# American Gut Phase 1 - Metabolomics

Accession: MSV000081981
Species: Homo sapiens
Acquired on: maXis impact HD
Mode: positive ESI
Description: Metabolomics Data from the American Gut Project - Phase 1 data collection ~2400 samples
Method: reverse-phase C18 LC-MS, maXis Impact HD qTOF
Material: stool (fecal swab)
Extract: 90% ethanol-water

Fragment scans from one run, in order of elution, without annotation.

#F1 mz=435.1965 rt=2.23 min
strong (>30%): 153.030 161.050 161.064 207.052 283.175 321.125 339.136 417.189 433.229 435.200

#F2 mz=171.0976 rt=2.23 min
strong (>30%): 171.099
medium (5-30%): 122.043 130.064
weak (<5%): 84.954 96.082 113.037 128.987 152.041 153.122 161.069

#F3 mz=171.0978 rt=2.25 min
strong (>30%): 171.098
weak (<5%): 82.067 118.962 130.002 135.072 136.074 139.048 152.106 159.066 160.079

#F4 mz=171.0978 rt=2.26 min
strong (>30%): 171.098
medium (5-30%): 124.078 136.074 160.072
weak (<5%): 80.050 88.959 130.020 150.068 156.096 159.068

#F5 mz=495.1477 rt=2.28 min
strong (>30%): 495.149
medium (5-30%): 120.079 375.202 376.198 493.179 493.224
weak (<5%): 89.061 195.048 297.021 415.194

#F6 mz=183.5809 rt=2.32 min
strong (>30%): 148.058 161.066
medium (5-30%): 118.999 126.043 139.052 145.018 147.052 152.062 163.027 165.091

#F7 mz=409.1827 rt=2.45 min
strong (>30%): 409.184
medium (5-30%): 407.190
weak (<5%): 133.060 137.061 179.080 227.094 251.082 271.033 275.119 329.143

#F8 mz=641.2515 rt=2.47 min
strong (>30%): 371.228
medium (5-30%): 89.060 133.086 156.011 177.112 271.032 372.231

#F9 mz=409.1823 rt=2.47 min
strong (>30%): 407.189 409.183
medium (5-30%): 349.184
weak (<5%): 179.076

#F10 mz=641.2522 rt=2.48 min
strong (>30%): 371.228
medium (5-30%): 89.059 133.086 156.012 177.113 271.032 372.230

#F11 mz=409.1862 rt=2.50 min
strong (>30%): 407.189
medium (5-30%): 349.183 409.188

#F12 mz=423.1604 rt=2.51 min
strong (>30%): 421.166 423.158
medium (5-30%): 137.060 231.087 233.076 295.103 363.167 364.168
weak (<5%): 207.057 207.133

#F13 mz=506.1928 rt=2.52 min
strong (>30%): 315.135 506.189
medium (5-30%): 119.074 252.102 254.121 269.127 280.095 316.135 478.202 489.180

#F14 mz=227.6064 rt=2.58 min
strong (>30%): 161.065 183.079 205.092 207.054
medium (5-30%): 139.053 145.018 148.058 163.028 181.038 189.047

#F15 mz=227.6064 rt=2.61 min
strong (>30%): 161.065 163.030 183.078 205.095 207.057
medium (5-30%): 139.049 145.017 148.061 181.037 189.044

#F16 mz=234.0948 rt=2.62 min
strong (>30%): 234.095
medium (5-30%): 136.076 148.059 152.059 161.065 174.076 181.065 183.077 205.091 215.090

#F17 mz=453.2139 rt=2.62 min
strong (>30%): 451.215
medium (5-30%): 393.211 453.214

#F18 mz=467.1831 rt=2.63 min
strong (>30%): 209.082 465.195 467.185
medium (5-30%): 149.061 177.058 210.091 224.072 277.098 287.058 365.155

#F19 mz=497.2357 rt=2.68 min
strong (>30%): 497.235
medium (5-30%): 225.093 495.243 495.298
weak (<5%): 130.086 249.118 438.171 466.266 478.261 494.176

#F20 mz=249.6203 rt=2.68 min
strong (>30%): 161.066 207.055 227.104 233.072
medium (5-30%): 139.053 145.020 163.030 183.078 189.045 205.094

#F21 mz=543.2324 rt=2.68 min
strong (>30%): 497.229
medium (5-30%): 189.043 207.052 233.070 251.081 277.098 303.114 453.198 459.282 498.232

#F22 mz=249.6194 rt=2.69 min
strong (>30%): 161.066 205.093 207.055 227.104
medium (5-30%): 145.018 163.029 183.079 189.044 225.067 233.070

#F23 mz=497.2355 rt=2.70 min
strong (>30%): 495.240 497.236
medium (5-30%): 495.298
weak (<5%): 137.062 212.185 225.090 271.098 438.242 466.270

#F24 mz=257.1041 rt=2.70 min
strong (>30%): 147.038 249.043 257.104
medium (5-30%): 125.026 138.034 160.047 182.057 204.074 213.057 238.258

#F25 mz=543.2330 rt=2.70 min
strong (>30%): 497.227
medium (5-30%): 189.045 207.054 233.069 249.119 251.082 277.096 453.202 498.233 499.228

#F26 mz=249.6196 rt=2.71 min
strong (>30%): 161.066 205.091 207.053 227.105 233.070
medium (5-30%): 145.018 163.028 181.040 183.081 189.044

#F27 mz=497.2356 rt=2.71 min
strong (>30%): 495.242
medium (5-30%): 437.239 497.238

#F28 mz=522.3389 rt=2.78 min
strong (>30%): 89.060 133.086 503.307 520.333
medium (5-30%): 177.113 221.139 265.165 504.310 505.312 522.339

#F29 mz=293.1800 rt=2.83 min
strong (>30%): 293.179
medium (5-30%): 107.051 114.108 131.129 167.085 192.076 219.068 255.101 260.105 264.166

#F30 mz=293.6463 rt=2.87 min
strong (>30%): 207.054 233.071 249.116 251.082 271.131 277.096
medium (5-30%): 161.066 163.029 189.045 227.105
